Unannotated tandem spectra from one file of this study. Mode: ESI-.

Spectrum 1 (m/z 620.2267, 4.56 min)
# ProductMz	I [%]
620.2275	100
171.0066	41
551.1569	34
78.9591	19
375.0723	10
379.1431	5
68.9150	5
202.0788	5
96.9603	4

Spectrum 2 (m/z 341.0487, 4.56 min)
# ProductMz	I [%]
341.0490	100
202.0788	4
313.0540	4
108.0218	3
285.0594	3

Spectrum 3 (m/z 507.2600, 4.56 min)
# ProductMz	I [%]
196.0379	100
265.1084	77
241.1448	19
202.0788	18

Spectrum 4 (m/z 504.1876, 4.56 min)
# ProductMz	I [%]
61.9884	100
504.1884	10
202.0788	5

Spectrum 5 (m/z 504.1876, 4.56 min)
# ProductMz	I [%]
61.9884	100
504.1864	9
202.0788	5

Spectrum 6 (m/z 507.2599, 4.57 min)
# ProductMz	I [%]
507.2601	100

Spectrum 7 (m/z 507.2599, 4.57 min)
# ProductMz	I [%]
196.0377	100
265.1081	87
202.0788	21
241.1446	19

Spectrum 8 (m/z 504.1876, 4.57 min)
# ProductMz	I [%]
61.9885	100
504.1896	10
202.0788	4

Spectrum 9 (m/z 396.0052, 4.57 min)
# ProductMz	I [%]
396.0057	100
79.9575	4
202.0788	4

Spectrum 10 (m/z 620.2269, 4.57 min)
# ProductMz	I [%]
620.2269	100

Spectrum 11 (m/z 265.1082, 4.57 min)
# ProductMz	I [%]
265.1082	100

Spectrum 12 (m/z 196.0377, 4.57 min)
# ProductMz	I [%]
196.0377	100

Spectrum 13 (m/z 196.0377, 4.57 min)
# ProductMz	I [%]
196.0376	100
178.0271	38
167.0349	30
122.0373	24
80.9651	15
123.0451	15
150.0323	14
149.0244	14

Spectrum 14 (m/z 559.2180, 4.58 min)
# ProductMz	I [%]
559.2183	100

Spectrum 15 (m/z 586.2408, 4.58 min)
# ProductMz	I [%]
586.2397	100

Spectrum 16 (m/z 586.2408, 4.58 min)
# ProductMz	I [%]
61.9884	100
454.1744	45
202.0788	26

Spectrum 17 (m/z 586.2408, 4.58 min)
# ProductMz	I [%]
454.1741	100

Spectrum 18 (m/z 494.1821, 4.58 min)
# ProductMz	I [%]
494.1821	100

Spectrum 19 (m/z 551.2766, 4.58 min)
# ProductMz	I [%]
551.2767	100

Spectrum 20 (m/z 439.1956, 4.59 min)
# ProductMz	I [%]
438.1922	100
439.1956	27

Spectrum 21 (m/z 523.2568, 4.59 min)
# ProductMz	I [%]
523.2568	100

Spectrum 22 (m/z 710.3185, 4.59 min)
# ProductMz	I [%]
710.3185	100

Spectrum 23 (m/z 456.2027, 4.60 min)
# ProductMz	I [%]
456.2028	100

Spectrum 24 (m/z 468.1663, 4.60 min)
# ProductMz	I [%]
468.1672	100
392.1506	45

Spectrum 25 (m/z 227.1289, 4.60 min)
# ProductMz	I [%]
227.1289	100

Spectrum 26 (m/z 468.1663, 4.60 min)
# ProductMz	I [%]
468.1671	100
392.1506	63

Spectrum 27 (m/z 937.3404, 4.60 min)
# ProductMz	I [%]
937.3403	100

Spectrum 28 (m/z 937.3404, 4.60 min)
# ProductMz	I [%]
468.1666	100
392.1503	25
424.1793	19
365.1265	11
406.1659	8
469.1696	6
175.0764	5
202.0788	5
380.1500	5

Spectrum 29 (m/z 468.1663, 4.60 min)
# ProductMz	I [%]
468.1663	100

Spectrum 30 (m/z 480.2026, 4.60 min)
# ProductMz	I [%]
480.2025	100

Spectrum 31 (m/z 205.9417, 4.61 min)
# ProductMz	I [%]
205.9417	100

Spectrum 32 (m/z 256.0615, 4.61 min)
# ProductMz	I [%]
256.0615	100

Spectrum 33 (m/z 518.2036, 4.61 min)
# ProductMz	I [%]
518.2034	100

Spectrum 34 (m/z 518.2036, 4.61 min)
# ProductMz	I [%]
175.0275	100
176.0354	78
97.0296	41
74.0248	37
197.0456	35
249.0645	33

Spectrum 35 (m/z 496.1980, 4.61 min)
# ProductMz	I [%]
496.1979	100

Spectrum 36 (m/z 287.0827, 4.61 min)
# ProductMz	I [%]
287.0827	100

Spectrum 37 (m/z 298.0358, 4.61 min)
# ProductMz	I [%]
298.0358	100

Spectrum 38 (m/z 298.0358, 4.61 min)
# ProductMz	I [%]
298.0359	100
202.0788	4
255.0300	4

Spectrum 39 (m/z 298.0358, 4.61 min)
# ProductMz	I [%]
298.0359	100

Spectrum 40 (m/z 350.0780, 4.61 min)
# ProductMz	I [%]
350.0780	100

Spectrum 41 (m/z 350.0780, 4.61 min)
# ProductMz	I [%]
287.0826	100
61.9884	95
202.0788	29

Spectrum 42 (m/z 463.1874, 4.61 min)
# ProductMz	I [%]
463.1873	100

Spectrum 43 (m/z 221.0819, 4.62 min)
# ProductMz	I [%]
221.0819	100

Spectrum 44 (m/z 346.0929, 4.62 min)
# ProductMz	I [%]
346.0930	100

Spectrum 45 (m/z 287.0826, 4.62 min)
# ProductMz	I [%]
287.0839	100
260.0719	26

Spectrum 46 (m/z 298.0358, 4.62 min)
# ProductMz	I [%]
298.0360	100
202.0788	5

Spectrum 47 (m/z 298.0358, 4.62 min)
# ProductMz	I [%]
298.0360	100
202.0788	4

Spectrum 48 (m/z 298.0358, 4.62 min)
# ProductMz	I [%]
298.0358	100

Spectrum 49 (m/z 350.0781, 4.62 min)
# ProductMz	I [%]
287.0830	100
61.9885	92

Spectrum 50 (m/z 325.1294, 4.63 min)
# ProductMz	I [%]
325.1294	100

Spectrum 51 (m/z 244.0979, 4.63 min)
# ProductMz	I [%]
244.0979	100

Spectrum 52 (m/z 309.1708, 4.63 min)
# ProductMz	I [%]
309.1707	100
209.1548	80

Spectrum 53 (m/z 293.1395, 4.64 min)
# ProductMz	I [%]
293.1396	100
249.1496	39

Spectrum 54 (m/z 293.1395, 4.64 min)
# ProductMz	I [%]
293.1396	100
249.1496	37

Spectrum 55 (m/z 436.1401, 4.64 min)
# ProductMz	I [%]
436.1401	100

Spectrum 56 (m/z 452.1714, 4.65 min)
# ProductMz	I [%]
452.1715	100

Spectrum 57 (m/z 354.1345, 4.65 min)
# ProductMz	I [%]
354.1345	100

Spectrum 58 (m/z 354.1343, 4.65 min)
# ProductMz	I [%]
176.0353	100
354.1350	49

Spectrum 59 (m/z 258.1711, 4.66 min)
# ProductMz	I [%]
258.1711	100

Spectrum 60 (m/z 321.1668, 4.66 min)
# ProductMz	I [%]
321.1668	100

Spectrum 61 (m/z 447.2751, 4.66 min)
# ProductMz	I [%]
447.2752	100

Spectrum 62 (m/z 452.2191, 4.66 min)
# ProductMz	I [%]
452.2190	100

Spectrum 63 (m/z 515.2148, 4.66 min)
# ProductMz	I [%]
515.2148	100

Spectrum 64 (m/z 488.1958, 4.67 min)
# ProductMz	I [%]
488.1958	100

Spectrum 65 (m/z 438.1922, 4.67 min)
# ProductMz	I [%]
438.1921	100

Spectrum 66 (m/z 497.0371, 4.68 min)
# ProductMz	I [%]
497.0371	100

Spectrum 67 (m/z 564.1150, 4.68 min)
# ProductMz	I [%]
564.1150	100

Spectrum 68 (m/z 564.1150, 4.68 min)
# ProductMz	I [%]
564.1145	100

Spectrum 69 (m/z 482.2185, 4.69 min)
# ProductMz	I [%]
482.2184	100

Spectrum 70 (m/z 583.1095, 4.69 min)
# ProductMz	I [%]
583.1094	100

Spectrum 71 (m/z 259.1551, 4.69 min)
# ProductMz	I [%]
259.1551	100

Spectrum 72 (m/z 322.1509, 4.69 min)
# ProductMz	I [%]
259.1551	100
260.1584	14
322.1509	11

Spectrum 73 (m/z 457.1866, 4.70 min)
# ProductMz	I [%]
457.1864	100
202.0788	8

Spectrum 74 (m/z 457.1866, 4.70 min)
# ProductMz	I [%]
413.1970	100
457.1862	27

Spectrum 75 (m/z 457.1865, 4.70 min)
# ProductMz	I [%]
457.1861	100

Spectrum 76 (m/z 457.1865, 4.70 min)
# ProductMz	I [%]
413.1974	100
457.1868	51

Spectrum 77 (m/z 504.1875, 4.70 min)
# ProductMz	I [%]
61.9884	100
202.0788	11

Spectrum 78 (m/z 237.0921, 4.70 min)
# ProductMz	I [%]
237.0921	100

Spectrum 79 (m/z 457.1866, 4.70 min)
# ProductMz	I [%]
457.1864	100
413.1964	14

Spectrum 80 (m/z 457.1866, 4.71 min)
# ProductMz	I [%]
457.1867	100

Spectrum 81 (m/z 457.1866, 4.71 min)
# ProductMz	I [%]
413.1971	100

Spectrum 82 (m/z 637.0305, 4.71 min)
# ProductMz	I [%]
637.0306	100
79.9574	14
479.0264	8
80.9651	5
480.0336	2
415.0653	1
202.0788	1

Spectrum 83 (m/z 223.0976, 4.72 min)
# ProductMz	I [%]
223.0976	100

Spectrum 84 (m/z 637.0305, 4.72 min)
# ProductMz	I [%]
637.0305	100

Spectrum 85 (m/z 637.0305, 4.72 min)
# ProductMz	I [%]
637.0306	100
79.9574	14
479.0267	7
80.9652	5
202.0788	3

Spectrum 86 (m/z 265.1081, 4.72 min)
# ProductMz	I [%]
265.1081	100

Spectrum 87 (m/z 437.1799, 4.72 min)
# ProductMz	I [%]
436.1765	100
437.1798	27

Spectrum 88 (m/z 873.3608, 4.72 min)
# ProductMz	I [%]
873.3605	100

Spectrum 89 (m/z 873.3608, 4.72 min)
# ProductMz	I [%]
176.0354	100
367.1059	51
175.0276	37
436.1765	22
148.0405	7
202.0788	4

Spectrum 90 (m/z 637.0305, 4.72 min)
# ProductMz	I [%]
637.0305	100
79.9573	14
479.0264	8
80.9651	5
480.0341	2
202.0788	1
593.2280	1

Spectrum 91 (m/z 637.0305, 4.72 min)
# ProductMz	I [%]
637.0305	100
79.9574	14
479.0263	8
80.9652	5
202.0788	4
